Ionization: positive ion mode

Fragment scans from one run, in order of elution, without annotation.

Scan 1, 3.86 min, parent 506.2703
506.2695 999
504.7616 22
504.2674 60
503.7619 149
503.2622 205
497.2738 14
495.2791 22
487.2779 33
486.7742 90
486.2752 162
464.7589 16
464.2638 15
442.2477 18
410.2415 16
398.2215 13
347.2168 15
303.1831 20
277.0990 14
260.1490 14
259.1548 28
216.1316 21
215.1271 219
189.1114 35
177.1121 48
133.0851 42
125.0948 28
121.0768 30
89.0599 57

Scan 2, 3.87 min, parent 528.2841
528.2844 999
526.2839 62
525.7783 90
525.2749 152
519.3112 23
509.2820 31
508.7874 100
508.2880 123
493.3002 36
464.2612 25
442.2498 35
393.2089 17
387.2093 15
303.1736 25
291.1648 15
262.0724 18
259.1553 21
230.1465 16
229.1433 30
217.1234 15
216.1311 28
215.1282 112
189.0442 20
184.0748 15
133.0846 36
125.0938 15
99.0425 25
89.0612 26

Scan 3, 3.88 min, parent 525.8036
524.2905 103
524.2640 93
523.2950 198
517.2910 116
508.7874 449
508.2879 525
486.2716 87
432.2423 165
420.2274 73
398.2147 81
393.2052 72
347.2054 70
343.1709 78
277.0968 77
259.1531 94
251.0826 74
233.0698 90
229.1447 118
216.1259 78
215.1277 999
207.0596 72
189.1164 78
177.1157 157
133.0854 171
125.0947 101
97.1031 96
89.0598 302
87.0458 90

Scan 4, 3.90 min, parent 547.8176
546.3069 46
545.3229 94
540.3122 45
539.3044 146
537.2831 56
532.8057 43
531.3009 92
530.7986 311
530.2966 603
529.7953 48
464.7684 50
389.2174 60
349.1834 42
323.1790 60
303.1738 43
301.1634 59
259.1526 48
216.1304 137
215.1284 999
197.1193 42
189.1097 102
177.1150 70
171.1030 49
135.0807 45
133.0855 167
121.0768 75
89.0604 180
87.0446 46

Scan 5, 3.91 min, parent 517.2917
515.2789 118
515.2454 127
509.2923 192
508.7873 502
508.2832 591
507.2814 138
499.2649 118
464.7578 176
449.2346 134
442.7457 114
442.2498 190
437.2425 112
411.2415 116
398.2219 147
349.1826 127
347.2068 156
283.1731 147
259.1487 192
257.1353 116
251.0850 134
233.1487 138
216.1320 214
215.1279 999
189.1161 183
177.1140 219
166.0892 123
133.0873 437
89.0581 468

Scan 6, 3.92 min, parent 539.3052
537.3350 675
537.2946 194
536.3273 71
536.2747 143
531.3065 169
530.8010 310
530.2998 539
528.3143 59
519.3014 124
464.7653 59
464.2646 68
449.2325 61
420.2316 58
323.1768 54
303.1865 52
301.1602 78
269.1456 55
259.1523 63
216.1308 125
215.1279 999
209.1163 54
197.1174 69
189.1164 87
181.0422 64
171.0948 85
153.0874 62
133.0847 217
89.0597 311

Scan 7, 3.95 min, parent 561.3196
559.3035 202
558.7733 96
558.2879 172
553.3132 60
552.8157 222
552.3117 387
549.8336 60
530.3018 84
525.2854 89
486.2711 80
476.2733 99
464.2534 55
449.2318 58
442.2462 65
389.2211 69
303.1830 70
295.1590 58
279.1541 65
229.1220 85
215.1273 999
197.1193 57
189.1110 94
177.1131 195
171.1062 62
133.0878 165
125.0966 94
89.0587 225
83.0834 79

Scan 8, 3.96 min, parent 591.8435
590.2750 70
589.3288 64
585.3398 65
584.3381 83
583.8293 88
583.3292 187
575.3298 97
574.8292 295
574.3259 490
572.3526 61
552.3076 81
537.2988 71
347.2039 145
303.1797 77
283.1749 56
259.1554 151
233.0719 51
216.1308 125
215.1286 999
215.0959 55
197.1191 87
189.1135 91
177.1133 162
143.1068 51
133.0854 136
121.0743 122
97.1025 58
89.0608 237

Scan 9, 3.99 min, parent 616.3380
616.3352 999
614.3558 114
613.8394 101
613.3259 118
607.8653 26
607.3578 40
605.8481 29
605.3475 46
599.3589 20
597.8345 20
597.3433 37
596.8436 46
596.3397 103
558.0255 28
539.9993 50
393.9652 32
347.2072 25
331.9508 25
303.1814 50
289.9441 20
287.9453 20
259.1587 25
216.1296 22
215.1290 246
189.1125 32
177.1127 61
133.0853 97
89.0599 116

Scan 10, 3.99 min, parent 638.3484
638.3492 999
636.3560 131
635.8560 127
635.3484 194
628.3618 22
627.8514 28
619.3543 40
618.8677 25
618.3561 46
542.2996 17
464.7645 17
435.2179 19
419.2063 21
387.2035 22
349.2002 21
325.1680 32
305.1670 19
291.1653 18
277.0976 20
259.1545 17
241.1511 22
215.1279 184
189.1095 22
177.1147 38
171.1156 18
133.0856 66
125.0973 48
89.0622 29

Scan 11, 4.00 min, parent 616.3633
614.3507 187
613.8513 188
613.3285 273
607.3560 165
596.3388 83
558.0145 127
540.0068 143
477.9904 132
475.9959 128
413.9810 104
393.9682 96
351.9640 142
347.2112 98
331.9509 163
303.1830 80
267.9428 84
259.1565 133
248.9151 77
247.9313 109
246.9207 103
245.9375 123
227.9289 91
216.1351 113
215.1299 999
177.1143 226
133.0842 228
121.0743 254
89.0607 239

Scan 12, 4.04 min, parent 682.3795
682.3749 999
680.3911 170
679.8925 220
679.3715 210
671.8793 49
671.3876 70
663.3812 43
662.8898 54
662.3533 37
608.3618 25
585.3499 24
581.3220 21
519.3168 25
435.2596 24
354.2237 36
353.2298 264
351.2130 48
349.1973 27
335.2178 22
304.1825 23
303.1799 45
245.1431 22
215.1281 321
189.1145 25
177.1117 90
133.0854 149
121.0744 32
89.0598 43

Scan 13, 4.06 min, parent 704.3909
704.3882 999
702.4075 255
701.9020 249
701.3770 95
701.3276 28
695.4266 30
693.8876 110
693.4218 30
693.3829 47
687.4644 34
684.3926 87
569.3402 28
482.2282 31
481.2520 39
437.2328 38
397.2516 31
389.2461 28
367.2204 36
358.1472 31
349.2101 31
303.1766 42
265.1672 42
259.0862 30
218.1387 32
215.1283 279
211.1335 27
182.9963 30
133.0829 84

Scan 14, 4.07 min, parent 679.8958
679.8978 804
678.3577 606
677.8291 151
677.3776 639
676.8480 133
676.3888 137
671.3875 133
668.3362 148
662.8668 198
647.3375 180
624.1237 144
619.3422 133
613.3370 148
588.2682 184
575.3783 133
547.3348 173
493.2254 141
413.1949 224
409.2469 216
367.1659 137
353.2292 216
349.1912 137
327.1206 141
309.1507 170
215.1293 999
199.1232 141
175.0978 141
133.0843 588

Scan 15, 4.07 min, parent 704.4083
702.8940 294
702.4051 808
702.3008 188
701.9097 999
701.3701 560
695.9208 266
695.4103 181
692.3907 174
687.4128 163
685.3831 188
684.3951 393
674.3896 262
534.2817 177
353.2298 170
349.1988 213
347.2107 167
309.1786 159
303.1828 198
259.1549 262
216.1301 252
215.1278 864
195.1355 159
177.1089 415
161.0581 213
135.0826 163
133.0866 376
101.0620 159
89.0586 312

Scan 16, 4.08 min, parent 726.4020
726.3984 999
724.4247 183
723.9252 232
723.4755 78
723.4015 207
723.3442 170
706.4144 87
581.3204 74
579.4172 82
514.6613 67
481.2722 69
457.2479 69
429.1090 83
414.0888 71
407.2111 71
385.1473 69
384.1163 65
365.1907 116
349.1860 67
301.1513 92
272.0562 65
216.1196 65
215.1295 261
184.0728 102
177.1121 91
159.0843 63
133.0764 62
89.0606 98

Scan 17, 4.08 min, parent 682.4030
680.3710 628
679.8995 314
679.3871 689
675.8546 169
674.4078 173
667.2891 153
467.0906 178
437.2321 153
379.1684 186
353.2350 281
347.2069 273
340.1266 211
337.2363 219
313.1731 215
303.1837 256
303.1480 219
277.0980 215
275.1488 231
259.1548 153
258.1554 281
215.1297 999
191.1092 173
191.0681 182
167.1036 153
134.0928 157
133.0874 653
127.0737 252
89.0603 566

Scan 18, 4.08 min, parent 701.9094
701.9022 916
700.2885 125
699.4287 330
699.3675 285
698.8503 125
698.4318 129
690.3838 160
684.8820 194
684.3897 334
667.3539 129
663.3604 140
656.2754 125
655.3652 137
553.8234 144
530.3258 129
453.1935 140
377.2284 194
376.1730 129
370.2083 129
369.1890 163
351.2139 160
296.1393 216
259.1492 133
248.0875 152
215.1290 999
187.1121 148
133.0835 570
121.0672 133

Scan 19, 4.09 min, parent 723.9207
723.9287 738
722.3691 341
721.9409 178
721.3982 746
721.3344 182
720.3917 254
715.4188 254
712.9482 178
712.8795 185
706.8990 185
705.3813 151
701.3635 155
645.3672 193
643.4106 166
619.3486 151
607.3209 208
569.3190 174
419.2380 201
409.2173 166
381.2248 159
372.1797 204
349.2152 193
233.0745 269
215.1275 999
164.1116 151
133.0848 235
123.0816 170
89.0596 492

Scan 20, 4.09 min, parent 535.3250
533.3075 999
533.2742 686
532.2808 465
515.3033 383
512.3059 270
436.2761 232
409.2076 200
397.2356 194
377.1865 216
351.1602 248
320.1480 205
295.1534 265
283.1796 238
277.0979 194
244.1172 189
240.1096 189
239.1296 238
230.1472 383
229.1435 383
227.1345 194
223.0783 221
183.1059 221
181.0848 200
180.1447 200
177.1112 308
175.0803 286
133.0868 443
89.0597 492

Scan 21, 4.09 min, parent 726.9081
726.9000 715
725.3524 233
724.9269 205
724.4237 725
723.9184 199
723.4496 335
723.3927 613
717.9222 195
707.3956 157
703.3994 137
651.6514 140
543.2620 137
528.2437 133
517.2598 133
493.2306 140
401.2252 151
348.1975 157
331.1259 157
259.1535 130
251.0951 157
243.1232 168
216.1277 140
215.1245 999
207.1377 133
199.1339 181
194.1161 157
184.0762 140
133.0850 192

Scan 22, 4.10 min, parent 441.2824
441.2831 999
439.2350 77
439.1904 73
415.2436 42
365.1570 40
362.1807 44
352.6866 44
326.6541 42
321.7169 51
269.1353 43
268.1372 42
245.1322 63
239.1792 44
231.1055 42
226.1107 58
199.1100 39
189.1131 91
179.1496 42
161.0903 47
153.0783 45
147.0789 47
143.1048 57
125.0963 47
125.0597 47
119.0439 44
112.0464 43
101.0606 58
89.0593 52

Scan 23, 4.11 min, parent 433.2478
431.7248 41
431.2171 81
417.2561 77
416.2309 69
415.2318 403
397.2610 53
397.2233 111
297.1906 38
289.1491 42
261.1093 43
247.1386 50
246.1410 79
245.1386 999
227.1536 60
227.1258 584
208.0816 65
189.1128 172
181.1314 60
177.1138 87
171.1005 208
165.0910 48
153.0896 75
149.1006 57
135.0812 93
126.0983 62
125.0955 311
97.1011 83
93.0714 66

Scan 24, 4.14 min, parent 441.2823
441.2821 999
439.2745 201
439.1767 46
434.2549 73
426.2062 53
411.1392 64
397.2102 85
357.1312 50
352.1211 52
337.2718 67
297.1699 50
285.0257 55
255.1332 53
243.1527 55
240.1609 52
239.0560 67
215.1177 69
209.1203 50
207.0555 43
198.9829 43
190.1145 52
183.0405 52
173.0933 61
161.0517 73
156.0110 59
133.0863 99
85.0644 43
81.0428 49

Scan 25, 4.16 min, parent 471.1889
471.1930 999
469.3300 132
469.2435 381
468.2569 239
435.2773 102
415.2358 121
313.1585 134
308.2079 91
301.0956 99
281.0868 102
267.1635 97
263.0759 150
249.1202 91
246.0860 91
245.0705 338
241.0808 99
227.1275 134
227.0654 199
225.1621 94
213.1467 124
207.0677 126
205.1172 94
201.1151 102
199.1362 118
189.1047 118
156.1056 97
125.0626 105
89.0603 301

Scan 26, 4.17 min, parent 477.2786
477.2761 660
475.7501 224
475.2630 999
475.1876 98
474.7636 103
474.2696 144
469.2178 89
459.3161 167
431.2810 105
321.2456 107
321.1644 107
309.1092 110
300.1439 114
299.1449 140
251.1262 117
237.1094 85
221.1286 89
201.1320 98
199.1381 126
188.1028 98
185.1169 114
183.1062 137
177.1143 105
175.0970 98
171.1000 105
165.1238 112
89.0588 96
83.0913 85

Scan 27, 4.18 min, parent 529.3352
529.3351 999
527.7719 26
527.2718 107
526.3129 20
521.3141 22
515.3262 19
511.3271 29
497.2542 20
471.1876 28
439.3589 21
429.2262 21
388.2431 23
346.1868 26
298.1218 19
268.1093 22
255.1346 21
239.1638 26
238.1768 22
227.0507 20
223.1398 21
215.1308 32
209.1265 21
181.1225 27
167.0717 20
159.0792 25
133.0877 37
121.0782 23
121.0674 25

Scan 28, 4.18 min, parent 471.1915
471.1919 999
469.2361 241
469.1962 95
445.2254 98
415.2969 92
407.1490 101
396.1339 92
391.1811 115
389.2231 106
322.2467 112
321.2422 201
301.0870 126
290.1016 123
277.2113 104
263.0828 193
245.1430 120
245.0751 140
233.1362 101
227.1249 115
227.0596 143
214.0968 101
209.0514 109
171.0926 92
171.0297 106
152.0594 106
133.0982 129
125.0992 106
123.1173 95

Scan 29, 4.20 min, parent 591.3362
591.3313 999
589.3550 191
589.2971 213
588.2990 143
577.2999 64
575.3151 89
573.3421 91
573.3162 97
571.3137 140
561.3206 64
537.2761 79
475.2648 96
377.2031 74
349.1978 73
321.1009 64
303.1780 71
263.1504 97
251.0827 87
233.0665 102
229.0784 96
227.0784 68
215.1308 209
199.1315 77
163.1107 92
141.0621 63
133.1004 63
109.0651 99
89.0593 145

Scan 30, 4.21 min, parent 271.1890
271.1850 999
253.1262 53
250.0765 77
249.1028 60
235.1690 58
235.0661 58
232.1203 63
230.0848 56
229.0260 51
213.1401 46
200.1068 79
199.0703 56
195.0997 86
190.1731 72
182.1456 44
181.0664 74
169.1258 44
160.0758 44
153.1316 72
151.1114 58
151.0768 70
148.0914 74
145.0153 128
107.0808 46
100.0833 58
99.0868 70
97.0643 74
93.0712 79

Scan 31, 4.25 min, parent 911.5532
911.5511 999
910.0099 22
909.5295 91
909.4808 74
907.5347 49
907.4575 24
865.4074 25
864.5098 22
812.4823 37
729.2982 34
704.4262 30
702.1649 23
643.8824 31
597.3809 21
597.2734 23
581.3096 27
577.3278 29
527.2881 22
513.1467 21
511.2527 28
471.1711 28
466.2519 25
309.1743 25
285.0220 30
257.1298 22
199.1321 70
193.1321 23
169.0992 26

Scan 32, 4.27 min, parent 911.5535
911.5551 999
909.5266 82
909.4820 32
907.5886 44
850.0257 21
811.4677 27
798.4590 21
770.3655 22
754.4340 26
668.1768 23
581.3040 36
579.2625 21
568.7011 22
549.3137 23
501.3385 25
465.2465 23
457.2020 27
437.2516 21
391.1909 28
369.1091 29
339.2497 41
322.2525 21
308.0933 22
263.0764 23
229.0727 40
215.1274 41
183.1402 21
133.0830 34

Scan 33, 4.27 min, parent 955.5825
955.5822 999
953.5255 56
952.4478 25
951.6146 20
951.4683 20
925.9527 21
712.8625 18
697.3625 19
684.3265 18
683.2087 18
666.8239 19
631.3389 18
625.3444 28
609.2125 19
604.3244 19
523.4026 22
498.2238 20
419.2476 18
387.0901 20
322.2556 25
300.1193 20
294.2267 21
289.0999 19
279.1138 23
277.0905 22
266.1101 20
177.1128 25
133.0835 25

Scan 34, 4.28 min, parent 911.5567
911.5529 999
909.6512 25
909.5869 20
909.5187 57
908.6038 21
908.0030 22
907.5943 52
907.5263 30
907.4260 20
897.5758 24
882.4055 19
811.4626 31
776.3066 21
709.3921 25
709.2212 22
519.2773 24
483.2872 22
482.2654 19
461.3090 21
354.7105 19
321.2429 21
291.1539 19
245.1353 19
221.1471 21
213.0985 20
199.1361 47
184.0672 19
177.1154 21

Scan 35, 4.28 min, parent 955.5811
955.5817 999
953.5479 46
952.6366 38
952.5474 34
952.4411 19
951.6313 51
951.5262 19
935.2828 17
786.7744 17
785.4714 26
726.3438 20
720.3957 16
713.2570 16
592.6498 16
589.1908 16
473.2721 16
449.2607 20
427.2192 22
409.0760 21
372.0847 16
343.1592 22
321.2426 32
233.0511 19
200.1556 16
199.1370 31
165.1280 16
141.0969 19
133.0865 28

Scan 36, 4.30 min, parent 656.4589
656.4642 970
654.8344 230
654.3476 216
653.3601 663
585.4029 341
503.3328 672
497.2105 264
463.2866 365
437.2110 269
351.2043 235
339.2528 331
339.1814 240
331.1683 283
321.2425 538
277.2210 360
244.1276 298
240.1672 288
239.1613 999
215.1290 706
199.1328 739
182.0932 331
181.1277 341
165.1287 216
149.0977 250
143.1083 451
133.0870 543
89.0573 235
79.0556 293

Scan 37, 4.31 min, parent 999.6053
999.6046 999
997.5879 33
997.4893 17
996.6494 23
996.5927 17
995.6476 53
792.9193 20
737.1550 19
581.2151 13
540.1614 13
538.2126 14
501.1671 14
493.2396 13
487.1645 14
485.9196 14
427.1368 14
401.2577 14
392.1656 14
388.1566 15
368.1307 13
324.7243 14
321.2371 16
255.1657 16
232.0543 13
177.1128 25
142.1234 12
137.1414 14
133.0842 30

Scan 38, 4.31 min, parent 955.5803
955.5815 999
953.5516 52
953.4525 25
952.6034 25
952.5569 43
952.3965 21
951.6300 47
951.5773 45
951.5112 25
941.6119 25
917.4734 21
841.5081 24
804.8995 23
753.4569 21
671.2151 23
612.5383 21
594.2767 25
593.3382 25
540.2729 21
511.2531 25
466.0889 23
412.2742 25
316.1492 21
248.0351 24
215.1295 25
199.1318 47
147.0712 33
101.0610 21

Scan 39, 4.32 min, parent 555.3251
555.3243 999
553.3199 157
553.2712 47
552.8166 137
552.3198 280
476.2840 50
464.7598 69
464.2633 44
444.2319 36
387.2236 34
383.1863 44
339.2498 41
295.2247 35
291.1838 35
241.1868 36
240.1701 42
239.1633 86
237.1498 36
221.1438 50
199.1310 79
195.0966 42
184.0718 70
171.1051 36
143.1075 53
133.0908 87
125.0946 67
111.0821 36
89.0578 39

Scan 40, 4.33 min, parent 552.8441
551.3163 999
550.7744 260
550.3812 462
550.3084 710
549.3788 687
549.2999 260
544.3113 323
535.2362 277
533.3118 283
526.8282 306
526.3281 427
399.2171 306
321.2447 496
281.1322 375
279.1568 352
277.2141 520
239.1655 589
233.0694 260
223.0943 300
215.1260 295
199.1312 693
184.0728 739
165.1013 271
139.0745 254
133.0889 341
109.0987 341
107.0826 346
89.0594 439

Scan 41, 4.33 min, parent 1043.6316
1043.6299 999
1041.6338 38
1040.6788 31
1040.6241 17
1039.6768 23
1039.6417 32
1039.5933 16
1018.4584 18
886.5057 16
885.4679 31
879.9746 17
855.4352 18
759.7501 16
714.4045 22
564.1456 19
549.2938 15
469.2372 17
467.1420 21
452.2272 17
452.1244 15
395.2224 17
378.0792 19
367.2798 19
309.1344 22
274.1840 15
207.0621 17
177.1138 20
133.0802 30

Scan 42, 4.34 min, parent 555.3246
555.3253 999
553.3091 124
552.8206 188
552.3173 263
546.3249 42
525.3817 35
493.2624 49
465.2610 37
464.7563 38
340.2581 42
339.2604 55
322.2479 33
321.2405 42
295.2295 49
277.2180 79
239.1555 57
233.1609 37
207.0489 36
199.1317 108
189.0379 37
184.0746 131
175.1086 35
143.1048 47
133.0852 54
121.1013 39
119.0837 40
93.0705 31
89.0606 59

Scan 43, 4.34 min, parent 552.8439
551.3165 999
551.2812 676
550.2994 269
549.6246 299
549.2933 279
464.2641 426
405.2121 294
387.1968 284
343.1574 265
339.2536 578
335.1836 299
321.2430 245
277.2166 313
239.1623 426
215.1237 265
213.1515 240
199.1357 881
184.0762 539
177.1115 235
155.1073 230
149.1339 313
133.1006 269
133.0847 554
121.0993 225
121.0685 240
101.0605 274
95.0498 260
81.0710 269

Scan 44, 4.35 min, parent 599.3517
599.3497 999
597.8423 52
597.3375 126
596.8414 155
596.3428 262
570.8490 29
570.3477 50
521.3148 29
520.8052 31
520.3073 36
509.3030 21
508.7899 25
508.2845 22
439.1899 30
426.1848 25
340.2604 27
339.2569 31
321.2435 54
297.1659 21
283.1772 22
277.2184 23
239.1651 48
199.1303 78
177.1113 51
143.1075 41
133.0845 34
125.0591 29
89.0612 72

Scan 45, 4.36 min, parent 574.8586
573.3236 953
572.3391 419
566.3323 303
565.3256 408
548.8278 434
548.3368 565
537.2921 324
498.3150 288
492.2723 303
487.2709 303
486.2759 413
420.7400 309
390.2274 345
367.2242 293
321.2460 356
277.2176 973
243.1665 288
239.1645 999
227.1695 319
215.1287 330
199.1366 822
177.1118 387
174.1248 277
133.0859 942
109.1029 471
99.0827 309
97.0983 277
89.0611 926

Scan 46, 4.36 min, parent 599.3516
599.3506 999
597.8372 47
597.3422 109
597.2761 26
596.8409 203
596.3416 320
570.8501 40
570.3464 41
567.3279 22
520.3114 33
509.7953 22
508.7873 25
508.2834 33
500.8000 22
500.2930 34
339.2552 43
321.2431 50
295.2262 29
277.2151 57
251.0776 23
239.1608 46
215.1270 28
199.1313 78
177.1133 23
173.1167 26
133.0853 41
99.0785 26
89.0589 48

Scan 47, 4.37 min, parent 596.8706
595.3370 564
595.2633 254
594.3334 435
593.3225 413
587.8298 288
587.3271 254
581.3033 212
570.8521 254
559.3583 246
520.8103 496
517.8316 219
517.7682 231
508.2928 484
431.2199 212
407.2063 212
393.2182 238
339.2445 250
321.2369 454
321.1654 223
251.0784 367
239.1614 730
227.1255 254
199.1330 999
177.1097 227
159.1200 276
133.0853 693
109.1015 242
89.0627 439

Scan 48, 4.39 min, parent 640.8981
639.3304 578
638.4092 331
638.3472 620
637.3873 716
631.8340 337
614.8717 481
614.3762 644
581.3167 355
564.8288 349
564.3304 379
544.3126 367
493.2623 403
437.2271 590
415.2263 391
339.2524 367
324.1732 337
321.2453 523
319.2323 367
293.1459 367
277.2160 397
277.0930 331
239.1689 511
216.1287 379
207.1330 349
200.1329 488
199.1329 999
133.0871 746
89.0598 481

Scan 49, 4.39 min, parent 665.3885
665.3908 999
663.4083 131
662.8837 194
662.3854 240
647.3906 31
637.3982 28
627.3632 30
586.8420 49
574.3276 54
566.8423 50
566.3293 41
481.2652 43
455.1255 28
432.7534 34
419.2313 30
415.2175 33
360.1480 30
321.2438 45
291.1996 30
277.2143 27
243.1613 31
239.1631 123
233.0686 35
229.0381 30
199.1298 45
181.1212 28
165.0912 28
133.0850 72

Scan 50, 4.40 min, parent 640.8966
639.3760 327
639.2974 362
638.3832 245
637.3431 400
614.8846 310
614.3978 269
614.3648 386
592.3724 203
586.3553 200
581.3042 255
564.8368 238
564.3347 693
544.3145 379
541.3087 224
352.1724 196
340.2600 293
339.2417 269
321.2420 296
277.0990 303
269.1459 245
239.1647 607
215.1288 238
199.1345 999
177.1109 248
173.1086 248
133.0872 338
123.1182 196
89.0582 372

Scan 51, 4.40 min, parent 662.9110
661.4097 817
660.3954 231
660.2957 231
659.3618 369
659.3065 231
653.8754 244
644.3920 408
636.8908 355
636.3898 253
625.3495 249
586.8464 315
575.8326 253
566.8674 222
566.3240 275
531.3098 226
393.2058 226
321.2438 262
321.1184 222
277.2183 320
239.1631 999
233.0724 226
221.1421 235
215.1276 271
199.1321 671
177.1071 306
147.1190 218
133.0842 337
89.0604 351
